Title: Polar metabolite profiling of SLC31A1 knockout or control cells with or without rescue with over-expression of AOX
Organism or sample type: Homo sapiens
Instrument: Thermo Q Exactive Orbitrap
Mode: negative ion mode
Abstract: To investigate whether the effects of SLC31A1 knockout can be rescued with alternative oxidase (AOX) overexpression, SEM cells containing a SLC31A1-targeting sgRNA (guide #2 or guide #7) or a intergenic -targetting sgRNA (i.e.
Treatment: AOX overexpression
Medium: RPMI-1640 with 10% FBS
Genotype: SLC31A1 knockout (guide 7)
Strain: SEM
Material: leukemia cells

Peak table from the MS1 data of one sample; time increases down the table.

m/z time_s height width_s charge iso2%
307.136 256 9.0e5 4 - -
138.968 258 1.4e6 7 - -
138.002 261 1.5e6 7 - -
306.843 261 1.4e6 3 - -
263.973 262 1.3e6 7 - -
78.906 262 1.1e6 27 - -
255.234 263 5.3e5 7 - -
228.997 264 1.5e6 18 - -
246.986 264 1.1e6 3 - -
379.008 268 1.4e6 22 - -
76.748 268 1.2e6 34 - -
200.984 270 1.4e6 21 - -
153.946 270 1.4e6 9 - -
302.015 270 1.1e6 18 - -
306.844 270 1.0e6 7 - -
197.006 272 1.3e6 6 - -
258.875 272 1.0e6 6 - -
259.949 274 8.3e5 6 - -
275.013 278 1.5e6 4 - -
263.973 280 1.0e6 6 - -
260.013 281 1.2e6 80 - -
147.015 281 1.4e6 7 - -
275.013 284 1.1e6 7 - -
303.957 285 1.0e6 18 - -
428.936 286 1.5e6 15 - -
228.998 287 1.5e6 9 - -
263.973 287 1.1e6 7 - -
78.906 295 1.4e6 48 - -
302.015 299 1.0e6 4 - -
139.030 302 1.3e6 12 - -
156.001 304 1.3e6 15 - -
241.974 305 1.1e6 6 - -
153.946 305 9.0e5 13 - -
255.233 307 9.0e5 36 - -
126.986 308 1.0e6 7 - -
306.844 308 9.6e5 7 - -
243.989 309 6.7e5 10 - -
147.030 310 9.1e5 13 - -
178.988 310 8.6e5 6 - -
759.975 311 1.3e6 6 - -
353.976 313 1.1e6 6 - -
302.015 313 7.3e5 4 - -
154.047 314 7.8e5 10 - -
618.959 314 6.5e5 9 - -
277.009 316 6.1e5 4 - -
260.013 317 5.2e5 6 - -
338.958 317 4.9e5 8 - -
140.991 317 9.6e5 7 - -
200.984 317 7.1e5 9 - -
263.973 320 2.8e5 9 - -
122.025 320 8.8e5 6 - -
258.018 321 1.4e6 13 - -
395.914 321 8.5e5 10 - -
217.021 322 9.1e5 21 - -
243.985 322 9.0e5 7 - -
156.996 322 8.6e5 6 - -
194.011 322 7.8e5 19 - -
201.997 322 7.6e5 9 - -
307.135 322 3.7e5 4 - -
222.982 323 1.1e6 10 - -
145.014 323 6.4e5 7 - -
306.843 323 5.2e5 10 - -
168.046 324 8.8e5 10 - -
277.010 324 8.3e5 5 - -
230.009 324 6.6e5 5 - -
180.988 324 5.3e5 10 - -
395.169 326 1.4e6 10 - -
197.977 326 1.3e6 15 - -
112.987 326 8.9e5 7 - -
153.946 326 6.6e5 16 - -
88.107 326 4.7e5 7 - -
262.984 327 9.7e5 6 - -
156.001 327 9.5e5 6 - -
367.008 327 6.6e5 6 - -
154.996 329 1.2e6 10 - -
134.007 329 1.0e6 25 - -
292.965 329 9.0e5 36 - -
149.998 329 6.6e5 28 - -
261.062 329 6.3e5 7 - -
234.985 329 5.4e5 3 - -
395.049 330 8.3e5 6 - -
258.025 330 5.9e5 8 - -
302.015 330 2.7e5 6 - -
159.030 330 8.8e5 25 - -
201.002 330 8.3e5 9 - -
156.996 330 6.7e5 6 - -
186.957 330 6.5e5 13 - -
85.030 330 5.0e5 7 - -
78.906 330 4.7e5 19 - -
126.968 332 1.3e6 34 - -
222.982 332 1.1e6 6 - -
179.996 332 9.9e5 30 - -
273.005 332 6.0e5 6 - -
154.048 332 4.9e5 24 - -
87.996 333 8.9e5 7 - -
188.984 333 7.0e5 10 - -
184.023 333 6.0e5 6 - -
170.020 335 6.8e5 10 - -
178.988 335 5.6e5 6 - -
283.263 335 5.5e5 3 - -
